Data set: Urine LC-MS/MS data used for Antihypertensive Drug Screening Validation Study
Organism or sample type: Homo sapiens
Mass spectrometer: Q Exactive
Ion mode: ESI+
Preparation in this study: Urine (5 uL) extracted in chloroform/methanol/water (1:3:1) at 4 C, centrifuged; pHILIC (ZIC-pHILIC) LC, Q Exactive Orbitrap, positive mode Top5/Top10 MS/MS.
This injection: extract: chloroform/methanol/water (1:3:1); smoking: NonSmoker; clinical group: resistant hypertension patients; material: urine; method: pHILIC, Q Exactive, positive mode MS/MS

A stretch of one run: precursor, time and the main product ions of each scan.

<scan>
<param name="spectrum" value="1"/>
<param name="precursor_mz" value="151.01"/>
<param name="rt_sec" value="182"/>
<masses>64.928 73.958 89.060 103.971 127.996 151.011</masses>
<heights>656 42 221 46 1000 307</heights>
</scan>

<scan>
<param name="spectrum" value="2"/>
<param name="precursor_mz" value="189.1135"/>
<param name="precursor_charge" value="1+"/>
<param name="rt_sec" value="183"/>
<masses>62.982 64.927 66.034 84.917 86.969 107.060 114.902 124.968 148.087 189.113</masses>
<heights>181 46 479 32 31 1000 40 38 383 808</heights>
</scan>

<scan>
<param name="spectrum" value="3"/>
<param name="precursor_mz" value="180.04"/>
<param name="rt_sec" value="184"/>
<masses>50.984 56.965 83.995 84.077 97.991 105.033 116.002</masses>
<heights>29 1000 29 34 62 47 145</heights>
</scan>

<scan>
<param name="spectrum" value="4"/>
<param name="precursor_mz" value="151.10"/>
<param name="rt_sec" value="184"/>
<masses>54.998 64.927 89.060 127.996</masses>
<heights>39 586 64 1000</heights>
</scan>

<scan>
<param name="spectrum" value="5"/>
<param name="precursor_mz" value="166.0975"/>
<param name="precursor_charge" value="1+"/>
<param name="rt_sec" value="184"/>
<masses>59.049 83.061 124.087 125.071 149.071 166.097</masses>
<heights>21 114 1000 37 24 134</heights>
</scan>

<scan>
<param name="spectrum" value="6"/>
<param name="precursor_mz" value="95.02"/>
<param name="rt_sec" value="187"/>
<masses>53.998 54.034 68.050</masses>
<heights>1000 794 20</heights>
</scan>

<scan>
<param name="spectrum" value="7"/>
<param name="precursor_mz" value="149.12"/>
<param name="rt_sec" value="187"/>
<masses>59.049 62.929 64.927 73.064 121.965 125.997</masses>
<heights>34 529 29 53 31 1000</heights>
</scan>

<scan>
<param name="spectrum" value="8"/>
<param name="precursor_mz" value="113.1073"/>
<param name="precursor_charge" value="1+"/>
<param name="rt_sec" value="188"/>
<masses>53.039 58.065 68.050 70.065 72.080 79.054 81.058 95.060 96.081 113.108</masses>
<heights>55 80 22 1000 23 23 42 105 520 291</heights>
</scan>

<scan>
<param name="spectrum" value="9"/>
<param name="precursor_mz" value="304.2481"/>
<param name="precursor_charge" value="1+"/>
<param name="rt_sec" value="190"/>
<masses>53.002 55.054 69.070 91.054 111.116 199.169</masses>
<heights>53 104 722 62 1000 136</heights>
</scan>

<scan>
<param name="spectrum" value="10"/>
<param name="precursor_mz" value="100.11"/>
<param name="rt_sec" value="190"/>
<masses>55.055 58.029 73.056 83.086 100.112</masses>
<heights>1000 162 131 760 717</heights>
</scan>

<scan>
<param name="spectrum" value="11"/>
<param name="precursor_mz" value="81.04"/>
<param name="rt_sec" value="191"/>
<masses>53.998 54.034</masses>
<heights>443 1000</heights>
</scan>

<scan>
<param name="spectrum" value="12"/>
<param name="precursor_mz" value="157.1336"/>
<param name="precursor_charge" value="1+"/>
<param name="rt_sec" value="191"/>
<masses>58.065 70.065 72.081 88.075 96.081 97.076 113.107 114.091 157.133</masses>
<heights>65 462 91 53 284 23 1000 120 96</heights>
</scan>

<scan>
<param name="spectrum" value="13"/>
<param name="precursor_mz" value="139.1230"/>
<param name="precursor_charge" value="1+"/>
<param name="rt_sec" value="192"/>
<masses>53.039 56.965 68.049 70.065 81.057 82.065 96.081 97.076 98.097 109.076 110.084 111.055 111.092 122.096 123.091 124.100 139.123</masses>
<heights>13 155 17 204 18 25 30 252 178 81 38 24 262 27 21 26 1000</heights>
</scan>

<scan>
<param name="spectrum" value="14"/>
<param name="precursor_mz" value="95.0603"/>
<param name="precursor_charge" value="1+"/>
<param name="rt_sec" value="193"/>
<masses>53.998 54.034 67.029 68.050 95.060</masses>
<heights>1000 728 31 32 202</heights>
</scan>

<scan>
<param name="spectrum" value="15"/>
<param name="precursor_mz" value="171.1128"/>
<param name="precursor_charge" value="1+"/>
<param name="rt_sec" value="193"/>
<masses>55.055 57.057 69.070 72.045 83.086 84.081 89.071 108.080 111.092 112.076 125.108 126.090 154.087 171.113</masses>
<heights>75 81 21 259 42 39 90 77 22 25 1000 26 24 776</heights>
</scan>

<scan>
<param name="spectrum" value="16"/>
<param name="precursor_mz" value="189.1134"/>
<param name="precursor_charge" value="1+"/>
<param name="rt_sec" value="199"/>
<masses>64.927 66.034 107.060 148.087 189.113</masses>
<heights>50 510 1000 494 705</heights>
</scan>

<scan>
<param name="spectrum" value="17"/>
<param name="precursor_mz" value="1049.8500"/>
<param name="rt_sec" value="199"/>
<masses>73.029 89.005 90.009 91.002 105.001 115.021 117.017 143.016 144.019 145.011 145.021 146.015 161.027 163.022 179.038 329.212 330.218 331.216 332.219 739.834</masses>
<heights>53 365 30 91 24 134 30 1000 205 338 49 21 105 28 21 182 133 99 25 31</heights>
</scan>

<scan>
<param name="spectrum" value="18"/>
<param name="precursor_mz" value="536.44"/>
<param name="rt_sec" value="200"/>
<masses>53.003 55.018 56.022 57.022 57.070 63.007 71.086 73.028 78.986 89.005 89.022 91.001 91.058 92.004 106.996 115.021 117.017 118.020 143.017 144.019 145.012 146.015 147.018 167.056 227.023 266.997 299.059 463.418 478.241</masses>
<heights>20 1000 277 42 47 44 21 36 27 131 32 467 157 33 32 38 161 98 190 146 748 413 130 102 31 38 185 31 29</heights>
</scan>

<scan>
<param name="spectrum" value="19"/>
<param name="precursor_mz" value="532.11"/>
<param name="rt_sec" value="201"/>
<masses>55.018 57.070 61.011 73.028 89.005 105.001 115.021 143.016 161.027 329.214</masses>
<heights>614 43 28 48 380 49 201 1000 75 51</heights>
</scan>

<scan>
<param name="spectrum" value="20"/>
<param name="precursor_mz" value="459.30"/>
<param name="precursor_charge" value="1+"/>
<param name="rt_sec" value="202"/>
<masses>53.039 55.064 57.070 95.049 137.926 144.129 147.117 235.052 291.114 347.179 403.240</masses>
<heights>66 55 341 340 64 75 82 98 173 1000 100</heights>
</scan>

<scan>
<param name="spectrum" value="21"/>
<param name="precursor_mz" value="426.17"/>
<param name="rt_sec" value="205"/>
<masses>61.900 61.927 65.995 103.055 140.051 144.026 152.062 153.067 163.054 164.057 165.071 166.075 169.064 173.066 178.063 179.068 180.079 181.085 190.064 191.069 192.065 192.080 193.071 193.087 196.075 205.076 206.081 207.092 208.096 235.096 236.101 259.107 342.178 365.144 380.150</masses>
<heights>25 27 23 26 52 60 225 156 39 36 44 61 38 128 39 55 181 287 114 192 57 126 131 95 41 231 448 798 1000 123 163 38 111 31 205</heights>
</scan>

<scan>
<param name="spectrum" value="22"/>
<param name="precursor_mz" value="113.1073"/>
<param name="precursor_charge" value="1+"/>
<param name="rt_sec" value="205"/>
<masses>53.039 56.050 58.065 68.050 70.065 72.081 79.054 81.057 95.060 96.081 113.107</masses>
<heights>23 25 84 24 1000 56 26 58 104 482 283</heights>
</scan>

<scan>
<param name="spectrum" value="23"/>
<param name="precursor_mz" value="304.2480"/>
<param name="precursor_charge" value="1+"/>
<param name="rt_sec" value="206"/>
<masses>53.002 55.054 69.070 83.086 91.053 111.116 199.169</masses>
<heights>47 98 742 23 22 1000 129</heights>
</scan>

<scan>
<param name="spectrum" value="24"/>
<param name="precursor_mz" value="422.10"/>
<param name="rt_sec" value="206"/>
<masses>126.046 139.055 140.051 140.062 149.016 152.062 161.015 166.065 167.072 168.058 173.015 175.031 189.009 200.027 229.028 230.037 258.031 286.028 318.055 346.083 376.056 422.102</masses>
<heights>103 131 30 53 35 55 31 100 185 44 54 68 21 38 44 499 1000 958 461 89 146 168</heights>
</scan>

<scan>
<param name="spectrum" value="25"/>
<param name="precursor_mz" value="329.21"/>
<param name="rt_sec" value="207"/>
<masses>55.018 64.927 73.029 89.005 98.984 115.021 120.053 143.016 153.880 191.878 312.774</masses>
<heights>1000 70 41 394 733 224 49 393 55 62 50</heights>
</scan>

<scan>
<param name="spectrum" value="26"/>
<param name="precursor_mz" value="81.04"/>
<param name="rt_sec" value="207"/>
<masses>53.998 54.034</masses>
<heights>392 1000</heights>
</scan>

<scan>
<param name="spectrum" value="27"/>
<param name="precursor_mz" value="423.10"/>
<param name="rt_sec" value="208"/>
<masses>53.039 80.049 139.055 140.049 142.029 152.062 153.070 163.054 164.050 165.071 166.065 167.072 169.064 171.069 177.057 178.065 178.079 179.073 180.081 190.066 191.075 192.067 192.080 194.060 196.075 205.077 206.083 207.091 214.066 235.097 258.102 341.178 362.139 377.153 405.160</masses>
<heights>25 28 27 48 56 231 90 64 37 152 30 29 90 119 39 71 33 67 292 203 41 101 129 32 49 387 188 1000 31 155 51 55 23 119 26</heights>
</scan>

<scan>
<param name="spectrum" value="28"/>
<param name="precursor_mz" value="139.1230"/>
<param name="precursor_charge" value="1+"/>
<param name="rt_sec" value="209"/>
<masses>56.050 56.965 68.050 70.065 81.058 81.070 84.081 96.081 97.076 98.096 109.076 110.084 111.092 124.100 133.892 139.123</masses>
<heights>19 52 18 171 21 23 27 35 299 165 40 33 246 25 20 1000</heights>
</scan>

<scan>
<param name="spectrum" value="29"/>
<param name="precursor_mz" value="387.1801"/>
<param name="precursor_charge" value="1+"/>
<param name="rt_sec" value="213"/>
<masses>53.039 65.039 67.054 69.034 79.054 83.049 91.054 93.070 95.049 103.054 105.070 113.060 119.050 121.064</masses>
<heights>72 93 26 70 108 29 317 114 56 82 1000 43 625 106</heights>
</scan>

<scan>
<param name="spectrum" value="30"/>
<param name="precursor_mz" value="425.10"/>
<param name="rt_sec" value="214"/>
<masses>80.049 140.049 144.026 152.062 153.071 163.054 164.049 165.071 166.065 167.072 169.064 173.066 177.057 178.065 178.079 179.073 180.081 190.066 191.075 192.067 192.080 194.059 196.075 205.077 206.083 207.091 208.096 209.099 233.037 235.096 258.101 261.032 289.024 341.177 364.139 379.147</masses>
<heights>27 50 58 245 97 63 33 152 36 43 92 117 39 84 38 65 301 218 49 97 127 26 53 381 197 1000 46 30 26 148 47 55 46 51 31 130</heights>
</scan>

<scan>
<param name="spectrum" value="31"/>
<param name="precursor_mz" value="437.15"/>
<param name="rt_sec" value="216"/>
<masses>80.050 140.049 152.062 153.070 163.054 164.050 165.070 166.065 167.037 169.064 178.065 178.079 179.073 180.081 185.048 190.066 191.074 192.065 192.084 194.060 196.075 205.076 206.083 207.091 214.067 235.099 241.075 258.102 313.142 333.089 355.156 376.120 391.133</masses>
<heights>22 44 248 115 55 22 163 25 20 69 86 47 75 357 55 302 83 89 110 27 46 348 163 1000 52 195 20 67 53 87 75 46 156</heights>
</scan>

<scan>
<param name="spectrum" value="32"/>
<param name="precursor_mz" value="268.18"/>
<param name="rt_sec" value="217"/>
<masses>91.054 92.058 98.984 116.995 119.050 120.053 268.180</masses>
<heights>69 68 1000 37 144 181 29</heights>
</scan>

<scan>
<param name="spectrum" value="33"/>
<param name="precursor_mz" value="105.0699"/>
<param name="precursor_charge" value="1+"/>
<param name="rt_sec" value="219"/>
<masses>53.039 60.934 79.054 103.055 105.070</masses>
<heights>143 27 359 174 1000</heights>
</scan>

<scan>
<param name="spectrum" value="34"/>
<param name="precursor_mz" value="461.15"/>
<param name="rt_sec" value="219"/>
<masses>74.096 75.100 86.870 98.891 105.070 106.073 128.154 241.829 332.070 346.072 361.081 389.085 393.069 404.125 461.146</masses>
<heights>1000 185 26 25 27 43 30 32 61 54 489 406 31 51 49</heights>
</scan>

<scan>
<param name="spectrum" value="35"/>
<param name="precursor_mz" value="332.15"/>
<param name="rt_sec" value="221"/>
<masses>53.039 95.049 105.033 149.059</masses>
<heights>135 21 744 1000</heights>
</scan>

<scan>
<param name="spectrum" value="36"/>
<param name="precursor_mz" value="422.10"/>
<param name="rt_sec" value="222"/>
<masses>115.054 126.047 139.054 140.049 140.062 149.016 150.046 152.062 161.015 166.065 167.074 168.057 173.016 175.031 177.058 189.007 194.060 195.069 200.026 201.010 201.034 208.095 214.007 222.054 227.059 228.022 229.028 230.037 258.031 261.021 286.028 314.058 318.055 346.084 376.058 422.103</masses>
<heights>22 110 183 38 56 45 26 78 44 115 227 52 63 86 21 42 37 28 39 24 23 40 24 37 27 51 60 570 982 29 1000 21 499 88 165 150</heights>
</scan>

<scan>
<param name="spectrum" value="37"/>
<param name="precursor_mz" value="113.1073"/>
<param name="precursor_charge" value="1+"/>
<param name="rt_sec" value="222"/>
<masses>53.039 58.065 67.054 70.065 72.080 79.054 81.057 94.065 95.060 96.081 113.107</masses>
<heights>32 74 106 1000 29 20 51 23 99 472 238</heights>
</scan>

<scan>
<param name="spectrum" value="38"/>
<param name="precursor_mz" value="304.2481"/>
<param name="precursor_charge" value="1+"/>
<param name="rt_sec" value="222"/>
<masses>53.003 55.055 69.070 83.085 111.116 199.168</masses>
<heights>47 123 723 36 1000 150</heights>
</scan>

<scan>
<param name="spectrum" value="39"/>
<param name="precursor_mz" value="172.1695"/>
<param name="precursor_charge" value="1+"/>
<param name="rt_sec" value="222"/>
<masses>53.002 57.070 60.045 62.929 72.044 74.096 107.951 116.107 121.967 130.159 172.169</masses>
<heights>28 103 201 8 8 16 12 205 9 170 1000</heights>
</scan>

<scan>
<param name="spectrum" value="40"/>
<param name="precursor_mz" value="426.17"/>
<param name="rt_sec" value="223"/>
<masses>84.907 85.864 91.054 115.054 152.062 153.067 154.074 165.071 166.073 169.064 170.067 173.066 175.994 179.070 180.080 181.085 190.066 191.069 192.068 192.083 193.069 193.084 197.079 205.077 206.080 207.092 208.096 217.801 235.096 236.101 259.104 290.029 342.178 380.151 406.198 408.154</masses>
<heights>30 32 39 31 174 164 60 68 166 58 130 56 36 47 292 263 182 223 65 121 57 185 44 259 397 815 1000 37 126 184 44 57 138 152 38 38</heights>
</scan>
